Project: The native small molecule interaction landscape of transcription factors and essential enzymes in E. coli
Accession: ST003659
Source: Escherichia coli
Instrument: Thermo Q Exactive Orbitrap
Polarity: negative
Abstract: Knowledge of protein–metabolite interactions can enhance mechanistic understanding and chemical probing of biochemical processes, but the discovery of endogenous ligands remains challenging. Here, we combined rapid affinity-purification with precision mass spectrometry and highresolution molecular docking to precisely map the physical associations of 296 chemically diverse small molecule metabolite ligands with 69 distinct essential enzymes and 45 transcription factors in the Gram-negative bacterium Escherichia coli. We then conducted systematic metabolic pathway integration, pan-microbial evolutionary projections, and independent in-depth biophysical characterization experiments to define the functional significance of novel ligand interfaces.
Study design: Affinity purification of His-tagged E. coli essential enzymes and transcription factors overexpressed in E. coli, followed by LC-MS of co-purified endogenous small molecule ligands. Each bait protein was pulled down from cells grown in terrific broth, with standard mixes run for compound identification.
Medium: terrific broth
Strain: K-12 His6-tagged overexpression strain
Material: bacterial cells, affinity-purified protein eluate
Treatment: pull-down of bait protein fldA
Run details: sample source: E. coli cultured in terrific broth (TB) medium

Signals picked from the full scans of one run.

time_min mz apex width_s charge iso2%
0.92 160.841 3.6e5 5 - -
0.92 162.838 3.4e5 5 - -
0.92 135.065 1.6e5 48 - -
0.92 158.992 1.3e5 5 - -
0.94 142.050 1.1e7 8 1 1
0.94 194.946 2.3e6 5 - -
0.94 197.807 1.8e6 6 - -
0.94 176.935 1.7e6 5 - -
0.94 186.076 1.4e6 8 1 -
0.94 195.810 1.4e6 5 - -
0.94 115.002 1.2e6 6 1 -
0.94 213.016 1.2e6 6 - -
0.94 149.044 1.2e6 6 1 -
0.94 199.804 9.3e5 5 - -
0.94 133.013 9.0e5 5 - -
0.94 132.945 8.9e5 5 - -
0.94 177.022 7.2e5 6 - -
0.94 152.985 7.0e5 5 - -
0.94 197.012 6.8e5 5 - -
0.94 196.894 6.3e5 5 - -
0.94 147.029 4.9e5 7 - -
0.94 179.055 4.9e5 7 - -
0.94 191.019 4.9e5 6 - -
0.94 168.065 4.6e5 8 1 -
0.94 223.082 4.4e5 6 - -
0.94 159.029 4.2e5 7 - -
0.94 119.034 4.2e5 7 - -
0.94 163.024 4.1e5 5 - -
0.94 174.946 4.0e5 6 - -
0.94 237.097 3.9e5 6 - -
0.94 129.018 3.5e5 11 - -
0.94 193.071 3.5e5 6 - -
0.94 193.017 3.2e5 5 - -
0.94 134.942 3.1e5 5 - -
0.94 173.044 3.0e5 10 - -
0.94 189.039 2.9e5 6 - -
0.94 177.039 2.8e5 7 - -
0.94 203.055 2.8e5 8 - -
0.94 112.936 2.7e5 5 - -
0.94 117.018 2.7e5 10 - -
0.94 165.076 2.6e5 14 - -
0.94 131.034 2.6e5 10 - -
0.94 177.076 2.4e5 11 - -
0.94 205.034 2.4e5 6 - -
0.94 126.055 2.4e5 11 - -
0.94 138.889 2.4e5 8 - -
0.94 124.075 2.3e5 7 - -
0.94 175.024 2.3e5 6 - -
0.94 248.052 2.2e5 5 - -
0.94 201.801 2.1e5 5 - -
0.94 349.127 2.1e5 5 - -
0.94 160.060 2.0e5 8 - -
0.94 174.015 2.0e5 5 - -
0.94 182.996 1.9e5 5 - -
0.94 267.108 1.9e5 6 - -
0.94 275.090 1.9e5 6 - -
0.94 191.055 1.9e5 8 - -
0.94 135.029 1.8e5 7 - -
0.94 187.024 1.8e5 5 - -
0.94 239.113 1.8e5 10 - -
0.94 193.034 1.7e5 5 - -
0.94 185.045 1.7e5 7 - -
0.94 145.013 1.7e5 7 - -
0.94 327.094 1.6e5 5 - -
0.94 219.050 1.6e5 5 - -
0.94 201.040 1.6e5 6 - -
0.94 271.049 1.5e5 5 - -
0.94 297.119 1.5e5 5 - -
0.94 171.029 1.5e5 6 - -
0.94 143.034 1.5e5 11 - -
0.94 153.867 1.4e5 5 - -
0.94 217.071 1.4e5 10 - -
0.94 231.050 1.4e5 6 - -
0.94 221.066 1.4e5 5 - -
0.94 105.000 1.4e5 5 - -
0.94 207.050 1.3e5 6 - -
0.94 215.055 1.3e5 7 - -
0.94 124.039 1.3e5 8 - -
0.94 253.092 1.3e5 5 - -
0.94 233.066 1.2e5 6 - -
0.94 196.024 1.2e5 5 - -
0.94 110.974 1.2e5 5 - -
0.94 405.153 1.2e5 5 - -
0.94 173.008 1.2e5 6 - -
0.94 157.013 1.2e5 5 - -
0.95 455.097 6.4e6 6 1 3
0.95 553.074 1.2e6 6 1 -
0.95 156.029 1.1e6 7 - -
0.95 145.049 7.2e5 7 - -
0.95 453.081 6.9e5 6 1 -
0.95 163.060 6.0e5 7 - -
0.95 161.044 4.7e5 10 - -
0.95 207.087 4.0e5 7 - -
0.95 205.071 3.1e5 7 - -
0.95 235.082 2.7e5 7 - -
0.95 159.065 2.6e5 12 - -
0.95 281.124 2.4e5 7 - -
0.95 314.905 2.4e5 5 - -
0.95 784.149 2.3e5 5 - -
0.95 175.060 2.3e5 8 - -
0.95 133.049 2.1e5 10 - -
0.95 126.018 2.0e5 8 - -
0.95 249.097 1.8e5 7 - -
0.95 279.108 1.7e5 6 - -
0.95 187.060 1.6e5 8 - -
0.95 165.018 1.6e5 11 - -
0.95 311.134 1.4e5 5 - -
0.95 184.061 1.4e5 8 - -
0.95 189.076 1.4e5 8 - -
0.95 157.049 1.3e5 10 - -
0.95 245.066 1.3e5 6 - -
0.95 313.069 1.3e5 6 - -
0.95 170.045 1.2e5 7 - -
0.95 331.116 1.2e5 5 - -
0.95 121.965 1.2e5 6 - -
0.97 134.893 2.5e7 10 - -
0.97 148.951 1.6e7 8 1 5
0.97 136.890 8.8e6 10 - -
0.97 135.893 2.9e6 10 1 34
0.97 200.092 2.5e6 7 1 -
0.97 233.102 1.9e6 7 1 -
0.97 214.108 1.6e6 7 1 -
0.97 132.899 1.3e6 10 - -
0.97 132.867 1.2e6 8 - -
0.97 154.927 9.8e5 5 - -
0.97 126.904 8.1e5 8 - -
0.97 216.928 6.3e5 5 - -
0.97 171.065 4.0e5 8 - -
0.97 187.097 3.7e5 10 - -
0.97 198.040 3.5e5 8 - -
0.97 156.924 3.5e5 5 - -
0.97 198.917 2.6e5 4 - -
0.97 156.102 2.0e5 7 - -
0.97 227.092 2.0e5 8 - -
0.97 173.081 1.9e5 10 - -
0.97 230.103 1.9e5 6 - -
0.97 251.113 1.9e5 7 - -
0.97 203.092 1.8e5 8 - -
0.97 198.076 1.8e5 7 - -
0.97 110.035 1.8e5 7 - -
0.97 216.087 1.7e5 6 - -
0.97 117.054 1.7e5 19 - -
0.97 127.075 1.6e5 10 - -
0.97 239.032 1.6e5 6 - -
0.97 219.087 1.6e5 8 - -
0.97 182.081 1.5e5 6 - -
0.97 295.139 1.5e5 10 - -
0.97 381.119 1.4e5 5 - -
0.97 138.018 1.3e5 11 - -
0.99 144.964 5.3e6 6 - -
0.99 227.044 1.5e6 6 2 -
0.99 121.028 6.7e5 12 1 -
0.99 118.950 6.5e5 6 - -
0.99 277.129 6.3e5 6 - -
0.99 152.034 5.7e5 5 - -
0.99 477.079 5.0e5 4 - -
0.99 253.071 4.0e5 7 - -
0.99 168.029 3.2e5 6 - -
0.99 215.092 3.2e5 9 - -
0.99 231.087 3.1e5 10 - -
0.99 259.118 2.5e5 7 - -
0.99 151.039 2.4e5 11 - -
0.99 164.955 2.0e5 25 - -
0.99 131.070 1.7e5 13 - -
0.99 201.076 1.6e5 11 - -
0.99 224.803 1.6e5 6 - -
0.99 289.129 1.6e5 8 - -
0.99 255.088 1.5e5 11 - -
0.99 275.113 1.5e5 7 - -
0.99 245.102 1.5e5 8 - -
0.99 243.123 1.3e5 9 - -
0.99 154.086 1.3e5 7 - -
0.99 213.076 1.2e5 10 - -
0.99 149.951 1.2e5 7 - -
1.01 170.081 1.7e6 6 1 -
1.01 123.901 1.0e6 9 - -
1.01 126.091 7.4e5 6 - -
1.01 245.925 6.9e5 5 - -
1.01 183.950 6.2e5 6 - -
1.01 180.925 5.3e5 6 - -
1.01 224.915 5.2e5 26 - -
1.01 311.897 4.8e5 6 - -
1.01 264.908 4.3e5 22 - -
1.01 223.942 4.3e5 6 - -
1.01 228.124 4.3e5 6 - -
1.01 205.932 3.9e5 5 - -
1.01 220.918 3.9e5 7 - -
1.01 125.899 3.6e5 8 - -
1.01 158.943 3.3e5 7 - -
1.01 246.898 3.1e5 6 - -
1.01 270.931 3.0e5 6 - -
1.01 186.938 2.8e5 5 - -
1.01 198.936 2.5e5 27 - -
1.01 118.903 2.3e5 8 - -
1.01 248.913 2.2e5 5 - -
1.01 116.906 2.1e5 7 - -
1.01 226.931 2.1e5 5 - -
1.01 221.102 1.9e5 14 - -
1.01 288.887 1.8e5 11 - -
1.01 335.171 1.8e5 6 - -
